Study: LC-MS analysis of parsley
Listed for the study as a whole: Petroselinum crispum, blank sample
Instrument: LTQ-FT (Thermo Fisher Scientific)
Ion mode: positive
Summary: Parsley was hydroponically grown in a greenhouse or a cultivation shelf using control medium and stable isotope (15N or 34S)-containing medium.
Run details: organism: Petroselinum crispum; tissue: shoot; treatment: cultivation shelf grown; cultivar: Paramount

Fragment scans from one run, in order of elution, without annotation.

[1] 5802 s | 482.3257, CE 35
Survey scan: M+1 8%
strong (>30%): 464.3251
medium (5-30%): 421.2492 270.2748 265.1581
weak (<5%): 466.6849 309.3086 318.9080 437.9175

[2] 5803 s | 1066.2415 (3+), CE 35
strong (>30%): 934.4672 999.8979 1016.3577 1199.8723 1092.6465 1330.3975 1331.4830 1091.9801 1462.1940 1221.1621 1127.3407 1015.2838 1356.5106 758.2693 1000.6484
medium (5-30%): 1528.4122 1461.4474 1429.7603 935.2803 1430.6405 1256.8027 1047.8379 816.6125 1355.5120 1200.5443 1017.2125 1384.4713 675.4549 1694.3553 1530.4988 1253.7137 1529.4315 1347.4841 1086.8696 884.5381 669.0663

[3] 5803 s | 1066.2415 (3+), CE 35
strong (>30%): 1462.5282 1011.6442 1221.7751 1050.2375 1201.5021 1257.3477 1067.8944 997.7773
medium (5-30%): 771.4487 1196.7432 933.6062 1256.4294 675.6483 839.7543 1329.9176 1909.6599 1332.5154 1084.6342 935.2689 636.8319 1849.2887 1015.2180 1059.2825

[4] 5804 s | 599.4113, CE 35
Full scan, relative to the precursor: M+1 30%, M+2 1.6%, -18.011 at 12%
strong (>30%): 581.5566 507.4016 221.1639
medium (5-30%): 580.7214 431.3036 391.4138 543.4377 504.1479 525.5620 563.4919 541.5527 299.2561 419.4503 233.2420 203.0877 225.1401 390.4058 471.3152 197.2347 417.3904 319.2700
weak (<5%): 303.3425 387.4557 364.2849 385.4764 515.4598 553.4995 477.5133 351.3542

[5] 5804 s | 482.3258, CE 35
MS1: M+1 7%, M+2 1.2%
strong (>30%): 464.2777 341.3748
medium (5-30%): 351.7517 317.1684 416.3288 441.8278
weak (<5%): 297.2507 408.0381 436.1982 390.4395 310.2790 450.9635

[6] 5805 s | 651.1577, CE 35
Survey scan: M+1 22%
strong (>30%): 271.1279 519.1319
medium (5-30%): 565.1583
weak (<5%): 433.0430

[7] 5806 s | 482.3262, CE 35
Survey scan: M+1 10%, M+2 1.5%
strong (>30%): 464.2869 341.3901
medium (5-30%): 422.6968
weak (<5%): 214.7725 317.1629

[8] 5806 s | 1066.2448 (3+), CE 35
strong (>30%): 1220.9321 935.1592 1092.2750 1677.7050 1213.4205 1356.7184 925.5189 1431.2919 747.7573 1049.3215 1370.4230 934.5411
medium (5-30%): 817.7411 727.8259 1050.4802 1331.4626 656.1964 1016.4618 1405.9216 1200.5402 1044.2118 984.3479 669.2175 1279.2271 1337.0254 896.9575 836.1520 981.1757 1047.6736 1332.2430 945.2478 1378.4437 775.0503 817.0402 1127.7783 599.4851

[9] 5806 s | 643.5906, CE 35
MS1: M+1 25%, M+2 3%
strong (>30%): 625.6136 624.9397
medium (5-30%): 463.4366 626.6479 365.2585 395.2656 597.4136 451.5378 371.7369 607.7640 491.7672 387.3227 335.2834 565.3751 441.3136 598.9078 567.3903 581.2918 493.4982 353.0392 471.1174 527.4321 456.4513 277.2666 427.7117 598.0524 553.5734 385.2960 454.8807 261.3077 375.3073 256.1440
weak (<5%): 499.5607 227.2333

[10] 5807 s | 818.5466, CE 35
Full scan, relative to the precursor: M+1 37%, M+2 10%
strong (>30%): 799.9604 799.2448 477.5753 773.3896 508.7780 800.5861 631.1296 686.3302 763.9775 259.2147 493.5511 533.9401 683.7745 730.8531 426.3163 674.6496 650.1502 727.6810 678.5676 569.6881 731.5803 369.9599 761.7054 257.1302
medium (5-30%): 342.0559

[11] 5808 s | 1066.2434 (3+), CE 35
strong (>30%): 1200.7246 490.5623 1000.5005 755.4887 1508.6254
medium (5-30%): 816.3717 1375.4008 916.1857 1128.6034 1015.5239 817.8435 1045.4124 1221.1021 987.4265 935.0031 955.8262 1356.7317 1263.3367 957.8898 818.4893 1011.5100 1331.6676 1201.4812 1176.0991 1393.5697 487.1785 776.2635 1274.8566 1001.2859 688.2239 1005.6992 1289.5726 1676.7789

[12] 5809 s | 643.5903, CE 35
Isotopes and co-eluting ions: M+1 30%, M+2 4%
strong (>30%): 625.4904
medium (5-30%): 391.1646 610.5991 597.4058 389.1143 583.5317 446.1294 626.3521 595.4877 587.2374 311.2173 495.2285 555.5661 356.2136 454.7236 420.4683 556.2273 580.3842 415.4217 428.6909 518.8145 327.3356 283.1824 544.5412

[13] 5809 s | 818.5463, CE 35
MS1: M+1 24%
strong (>30%): 800.2842 693.4868 539.3876 731.9436 493.7632 747.6353 613.4549 727.9109 567.5339 506.9438 519.4847 765.6685 534.1408
medium (5-30%): 461.1166 790.8204 781.7400 632.5883 775.0240 609.2485 756.6348 720.4640 772.7151 800.9158

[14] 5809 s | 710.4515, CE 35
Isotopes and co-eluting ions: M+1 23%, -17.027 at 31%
strong (>30%): 692.2870
medium (5-30%): 457.7905 368.3206 693.4157 683.2637 619.4372 627.4479 566.1956 535.4348 371.3917 604.5526 520.1160 444.7561 620.1175 552.5452 678.4444 489.6896 297.3054 516.7007 647.6113 433.8818 546.1838 564.4332 593.2007 569.7441 664.2893 645.1625 657.6708 488.4899 440.5311 667.2994 503.5912 660.1420 518.9635 414.3988

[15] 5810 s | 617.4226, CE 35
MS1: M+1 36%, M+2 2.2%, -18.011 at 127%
strong (>30%): 599.4505
medium (5-30%): 581.5508 221.1176 525.1991
weak (<5%): 321.3289 415.2529 247.1234

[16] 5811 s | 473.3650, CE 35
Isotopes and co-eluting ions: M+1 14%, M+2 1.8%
strong (>30%): 455.4377 437.4276
medium (5-30%): 417.3677 147.0270 362.3042 359.1589 427.4167 218.0209 325.1609 454.0709 398.7462 136.8625 308.1414 271.0752 353.0306 249.2507 221.2720 252.8849 301.2090 233.1274 187.2143 215.2128 444.1002 176.9614
weak (<5%): 357.3355

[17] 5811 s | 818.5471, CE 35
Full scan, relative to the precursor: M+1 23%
strong (>30%): 731.4769 786.9265 720.6113 732.3897 538.9670 523.3478 663.8073 360.6620 713.4106 527.4660 712.4739 322.1157 491.3541 312.9614 799.4089 616.5698 522.6072 533.6950 547.6287 406.6861 800.8806 781.8866
medium (5-30%): 426.7289 719.3151 761.9630 567.5281

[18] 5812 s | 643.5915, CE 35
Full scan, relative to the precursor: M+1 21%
strong (>30%): 625.4990
medium (5-30%): 565.2946 379.3776 483.5038 337.0179 585.1304 371.9718 575.3931 301.1246 633.6778 477.6559
weak (<5%): 374.1445 283.1996

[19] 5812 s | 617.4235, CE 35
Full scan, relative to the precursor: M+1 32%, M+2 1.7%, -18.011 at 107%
strong (>30%): 599.4474
medium (5-30%): 581.5190 431.2953 571.2681 598.7315 559.3348
weak (<5%): 221.1923

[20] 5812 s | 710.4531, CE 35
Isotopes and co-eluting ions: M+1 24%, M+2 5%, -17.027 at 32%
strong (>30%): 692.5920 664.5483 691.6442 679.3378 405.3847 395.1321 602.2789 693.6873
medium (5-30%): 649.5609 582.4661 642.9099 678.2708 552.0116 625.6155 597.5914 674.1783 359.3684 311.2997 317.2538 401.2975 319.1415 572.9756 657.2181 548.8544 665.2584 588.3353 457.5400 333.7538 230.2229 348.0334 672.8787 562.8692

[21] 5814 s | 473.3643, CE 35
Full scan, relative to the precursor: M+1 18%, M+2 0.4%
strong (>30%): 437.4553 455.2679
medium (5-30%): 221.0338 149.0257 401.2366 261.1758 357.1587 205.1525 419.1372
weak (<5%): 385.2472 395.4432

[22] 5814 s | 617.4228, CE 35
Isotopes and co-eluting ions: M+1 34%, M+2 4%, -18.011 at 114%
strong (>30%): 599.2743
medium (5-30%): 581.5451 559.5148 571.0609 309.2479 525.3101
weak (<5%): 221.1115

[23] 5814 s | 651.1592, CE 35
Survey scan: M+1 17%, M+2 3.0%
strong (>30%): 271.0823 519.2529
medium (5-30%): 433.1285 565.2515

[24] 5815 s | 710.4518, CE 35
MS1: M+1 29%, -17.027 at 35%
strong (>30%): 664.2968 691.4752 653.6461 693.7426 635.9246 639.6267 559.4395 634.4482 602.3315
medium (5-30%): 638.5831 396.3264 618.4924 394.3802 679.4628 643.4923 518.1633 692.7394 651.7216 409.4165 678.5412 334.6954 525.2413 622.8016 522.4562 537.2942 492.2371 427.4792 675.2442 530.3613 642.7023 287.3201 665.9469 301.0807 625.3378 268.9999

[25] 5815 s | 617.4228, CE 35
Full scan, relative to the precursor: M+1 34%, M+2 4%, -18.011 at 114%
strong (>30%): 600.4958 582.4299
medium (5-30%): 599.5533 365.6858 225.2520 559.5433 275.2464 432.4577 572.0648 526.1927 500.5980 356.3167 446.4675 221.1990
weak (<5%): 410.2855 233.0231 492.1588 572.7943 247.3079 376.2927 286.2709

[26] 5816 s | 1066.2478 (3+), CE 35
strong (>30%): 1015.2104 1220.5479 934.1262 1199.2185 1461.1678 999.8694 1091.8730 924.9553 489.2979 1528.4471
medium (5-30%): 1382.8732 1033.1301 1461.8344 1256.0221 1047.1838 1436.6575 556.3639 1429.8082 687.2635 757.6011 573.9313 761.5858 1049.2124 998.6921 1330.4965 1408.5315 1776.7878 758.2938 949.9010 835.1812 1318.4589 1319.3624 1048.2065 1405.4451 770.2751 906.7557

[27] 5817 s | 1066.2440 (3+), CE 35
strong (>30%): 981.8848 1220.0045 1436.8739 1068.2185 903.9137 1461.0032 1022.3125 590.4650 1220.8329 556.0558 825.7778 990.3999 942.6133 801.0870 735.8552 854.5023 1020.8301 638.1266
medium (5-30%): 947.0724

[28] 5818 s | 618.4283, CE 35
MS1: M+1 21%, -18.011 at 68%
strong (>30%): 600.4672 599.6555 582.4249
medium (5-30%): 572.2249 561.8234 442.1997 581.5233 227.1187 357.2264 221.9469 559.5864 544.2156 399.3871 601.3088 419.4700 444.4424 348.1227 502.2316 322.3294 508.4918
weak (<5%): 526.5793 458.4789 518.8009 558.4826 590.5876 529.4452 539.5261 319.3091 248.1580 490.3932 220.9360 557.8062 304.3749

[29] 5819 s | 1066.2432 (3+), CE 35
strong (>30%): 983.0015 1255.7833 1049.1417 489.1346 1021.4882 1330.4792 1048.1055 865.9143 538.3402 546.5714 1528.8156 623.6215
medium (5-30%): 965.6782 669.4368 1004.4336 758.1962 1375.9777 1015.2916 1355.1687 927.1836

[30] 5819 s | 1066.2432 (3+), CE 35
strong (>30%): 1015.4604 1091.6086 1199.3218 1330.4584 1220.2207 999.8416 1461.4370
medium (5-30%): 758.3135 774.6946 1355.6475 933.9683 1382.9374 835.0481 1092.5579 1460.6237 981.7565 1203.8455 432.2632 944.4210 489.5015 1127.0441 1528.9747 487.4326 1086.1880 997.5319 1014.8279 954.7780 839.9828 925.1523 990.3278 1020.4260 1016.6207 1337.9769 1480.7595 1093.4814 1750.9148

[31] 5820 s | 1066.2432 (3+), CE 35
strong (>30%): 934.3936 1220.4965 1461.6271 1330.4784 1015.3538 1199.3890 1091.7770 999.7002 758.2503 1256.1663 885.1771
medium (5-30%): 1016.3900 1127.5359 1200.3354 669.3226 1675.6925 1331.2977 1429.4246 1529.5419 1000.3380 675.5024 954.2905 1356.2172 919.0640 875.8517 1181.0693 925.4489 489.4250 1247.0520 759.2631 676.8162 1356.8308 687.0551 1001.6104 945.3678 1221.1611

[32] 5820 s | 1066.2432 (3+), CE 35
strong (>30%): 614.3384 989.9731 660.2327 1311.7933 1047.6506 657.6419 1048.8573 979.7537 1033.1514 901.3722 1098.2330

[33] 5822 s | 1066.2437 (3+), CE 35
strong (>30%): 1220.3601 1272.2620 966.0605 1047.4746 1048.8821 1027.3262 1354.9761 1385.3147 1493.0935
medium (5-30%): 916.1399

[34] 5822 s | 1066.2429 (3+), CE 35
strong (>30%): 1015.1880 999.6985 1199.3813 1220.2444 1429.7552 934.2346 1461.1940 758.1673 1354.9886 489.3218 944.2311 884.5172 918.6689 835.2063 1082.6149
medium (5-30%): 1462.1301 835.8285 1355.8811 1118.0449 1835.9628 1330.1017 875.7365 1091.6085 743.8979 962.0967 1093.5310 1504.9414 675.5081 863.1678 990.6689 1145.8230 1153.2773 1360.5605 895.5872 1362.5428 1452.0013

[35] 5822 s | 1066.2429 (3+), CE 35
strong (>30%): 999.9263 1199.3452 1015.4320 1220.4579 1091.9119 1461.6077 934.7275 1016.4688 1330.4855 758.0822 934.1097 1331.3768 1200.5038 1356.3168 1255.9515
medium (5-30%): 1429.5112 669.2562 1127.6763 944.1710 1085.9719 925.2805 759.0170 774.5447 1221.3656 574.2509 675.5496 1383.2368 1312.8431 1082.8625 432.3974 1001.0913 1462.2662 885.0836 1262.0427 1529.5122 1022.6223

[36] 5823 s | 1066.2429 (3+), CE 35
strong (>30%): 965.6918 815.4301 584.2261 898.3340 700.9010 723.2861 1035.7327 659.3741 1048.0316 757.3867 931.5485 1040.2727

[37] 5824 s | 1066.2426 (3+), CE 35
strong (>30%): 1220.4546 1461.7668 999.6888 934.3267 1015.3856 1091.8301 1330.5325 489.3569 758.2298 1331.5067
medium (5-30%): 1199.3569 1127.2411 1462.7930 1016.4187 487.2007 1429.3969 835.4696 1356.1136 1022.8177 1086.1964 1256.0393 1246.9313 1430.8042 669.2017 1082.5206 1010.9304 432.3448 944.2228 1200.1877 1083.1682 676.7119 1338.1355 1211.8046 1221.1237 1504.6959 860.0842

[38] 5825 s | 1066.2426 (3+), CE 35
strong (>30%): 1019.9015 1047.8857 979.8389 962.0282 876.9563 1030.3430 879.8932

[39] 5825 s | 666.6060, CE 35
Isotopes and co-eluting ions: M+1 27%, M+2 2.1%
strong (>30%): 649.3488 631.4953 648.6136 645.6373 606.2126 417.3425 448.4353 311.3511 465.3425 494.2169 309.3204 638.8768 630.1287 482.5102
medium (5-30%): 421.4200 599.7792 540.9278 347.3700 446.3405 643.6809 315.2341 456.4532 621.0297 418.6558 560.5419 603.5964 556.4216 633.7195

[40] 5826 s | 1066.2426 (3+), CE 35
strong (>30%): 1199.3092 1092.6036 1000.6978 1015.1398 1016.1666 1256.7344 1091.9093 1462.1711 1383.9602 1331.5375 1032.0972
medium (5-30%): 1221.1606 835.0984 945.5767 1221.9507 925.7913 1332.7396 489.3346 934.7178 927.9308 1017.3219 954.8777 1200.3499 774.6875 1104.9572 1049.4072 1461.4658 1030.1018 1356.5173 1086.2267 944.5634 1777.0172 1452.6398 1778.6331 1567.7714 619.7421
